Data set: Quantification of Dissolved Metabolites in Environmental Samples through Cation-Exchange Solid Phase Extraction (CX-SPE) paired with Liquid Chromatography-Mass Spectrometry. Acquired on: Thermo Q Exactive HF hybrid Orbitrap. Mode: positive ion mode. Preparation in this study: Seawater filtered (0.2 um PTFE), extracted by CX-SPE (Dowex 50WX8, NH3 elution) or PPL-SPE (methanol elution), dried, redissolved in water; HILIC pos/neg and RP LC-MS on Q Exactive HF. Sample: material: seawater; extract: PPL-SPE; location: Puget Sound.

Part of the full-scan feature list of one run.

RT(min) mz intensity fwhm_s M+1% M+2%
19.60 338.908 2.0e4 378 - -
19.66 218.949 8.5e4 338 - -
19.68 422.865 4.2e4 256 - -
19.71 178.969 2.2e4 273 - -
19.74 257.038 1.9e4 232 - -
19.76 200.951 3.0e4 262 - -
19.76 440.875 2.6e4 179 - -
19.76 293.989 2.1e4 340 - -
19.78 572.828 2.7e4 243 - -
19.79 160.016 3.8e4 299 - -
19.79 199.980 2.4e4 365 - -
19.87 311.945 5.1e4 384 - -
19.87 444.847 2.1e4 125 - -
19.91 175.119 2.5e4 36 - -
19.94 196.967 4.8e4 365 - -
19.94 277.957 2.4e4 316 - -
19.97 142.006 2.1e4 26 - -
20.08 140.971 9.7e4 349 - -
20.08 112.062 7.6e4 16 - -
20.08 126.077 3.1e4 93 - -
20.08 107.061 2.3e4 37 - -
20.08 117.102 1.9e4 74 - -
20.08 106.065 1.8e4 14 - -
20.10 120.056 3.3e4 18 - -
20.10 70.041 2.3e4 26 - -
20.10 108.045 2.0e4 29 - -
20.10 97.051 1.9e4 14 - -
20.12 97.992 1.6e5 316 - -
20.12 215.027 3.7e4 337 - -
20.12 522.824 1.8e4 101 - -
20.13 144.081 1.9e4 17 - -
20.23 198.016 2.2e4 64 - -
20.33 378.875 3.8e4 185 - -
20.37 315.971 3.8e4 263 - -
20.37 536.863 2.3e4 179 - -
20.37 122.060 1.8e4 28 - -
20.41 170.096 1.9e4 314 - -
20.44 354.099 2.5e4 29 - -
20.55 120.972 5.6e4 200 - -
20.57 374.903 1.7e5 337 - -
20.57 351.937 8.2e4 379 - -
20.57 378.901 7.7e4 379 - -
20.57 142.006 2.0e4 22 - -
20.58 122.006 8.0e4 321 - -
20.60 274.944 8.2e4 337 - -
20.60 438.841 5.6e4 243 - -
20.62 452.881 7.5e4 338 - -
20.62 418.893 6.1e4 282 19 -
20.70 159.061 2.2e4 130 - -
20.70 360.865 2.1e4 186 - -
20.71 95.044 1.9e4 77 - -
20.78 142.005 1.9e4 14 - -
20.78 560.823 1.9e4 49 - -
20.88 142.052 3.7e4 274 - -
20.89 198.962 2.1e4 175 - -
20.92 373.945 2.2e4 73 - -
20.92 496.871 2.1e4 210 - -
20.94 139.018 1.9e5 397 - -
20.94 362.898 5.1e4 250 - -
20.94 166.046 2.7e4 127 - -
20.97 120.056 4.7e4 20 - -
20.99 112.062 1.0e5 14 - -
20.99 108.045 2.5e4 24 - -
20.99 116.002 2.4e4 126 - -
20.99 142.005 2.0e4 27 - -
21.00 97.051 1.9e4 21 - -
21.00 99.092 1.9e4 42 - -
21.02 87.092 7.8e4 8 - -
21.02 393.948 2.8e4 45 - -
21.04 82.014 8.8e4 316 - -
21.04 96.958 2.5e4 135 - -
21.05 460.823 1.9e4 159 - -
21.05 453.879 1.8e4 45 - -
21.07 300.897 2.1e4 202 - -
21.08 124.041 1.3e5 370 - -
21.08 100.025 8.8e4 252 - -
21.08 340.916 3.8e4 315 - -
21.10 359.922 2.3e4 185 - -
21.12 166.064 9.0e4 392 - -
21.12 193.002 2.3e4 39 - -
21.12 162.929 2.1e4 139 - -
21.13 179.061 1.6e5 300 - -
21.13 168.946 8.6e4 224 - -
21.13 522.824 2.0e4 48 - -
21.15 137.050 1.7e5 347 - -
21.15 352.921 3.2e4 257 - -
21.15 292.908 2.6e4 99 - -
21.15 406.888 2.0e4 195 - -
21.15 432.862 1.8e4 97 - -
21.16 165.067 6.3e4 381 - -
21.24 182.077 8.5e4 227 - -
21.24 237.993 3.8e4 290 - -
21.24 137.984 1.9e4 95 - -
21.24 322.905 1.8e4 38 - -
21.26 338.895 2.2e4 257 - -
21.26 136.062 1.9e4 118 - -
21.28 226.936 3.8e4 92 - -
21.28 222.911 1.8e4 103 - -
21.33 80.948 2.9e4 194 - -
21.33 151.035 2.6e4 244 - -
21.41 400.883 3.7e4 309 - -
21.41 157.028 2.4e4 135 - -
21.41 82.538 2.0e4 182 - -
21.42 144.927 9.3e4 383 - -
21.42 186.944 9.1e4 156 - -
21.42 375.903 3.0e4 102 - -
21.42 278.928 2.6e4 267 - -
21.42 142.006 2.2e4 22 - -
21.44 97.992 1.9e5 81 - -
21.44 296.926 1.3e5 337 - -
21.44 138.034 6.9e4 257 - -
21.44 145.076 5.0e4 249 - -
21.44 274.910 4.0e4 112 - -
21.47 139.988 3.3e4 203 - -
21.52 144.077 1.9e5 4 - -
21.52 156.077 1.8e5 5 - -
21.52 102.067 1.8e5 4 - -
21.52 143.081 1.5e5 4 - -
21.52 96.081 1.3e5 5 - -
21.52 139.087 1.2e5 4 - -
21.52 76.076 1.2e5 4 - -
21.52 90.055 1.2e5 6 - -
21.52 141.102 1.1e5 5 - -
21.52 195.124 9.9e4 3 - -
21.52 154.990 9.4e4 3 - -
21.52 157.097 9.1e4 4 - -
21.52 123.092 8.3e4 4 - -
21.52 74.080 7.5e4 6 - -
21.52 168.077 5.5e4 5 - -
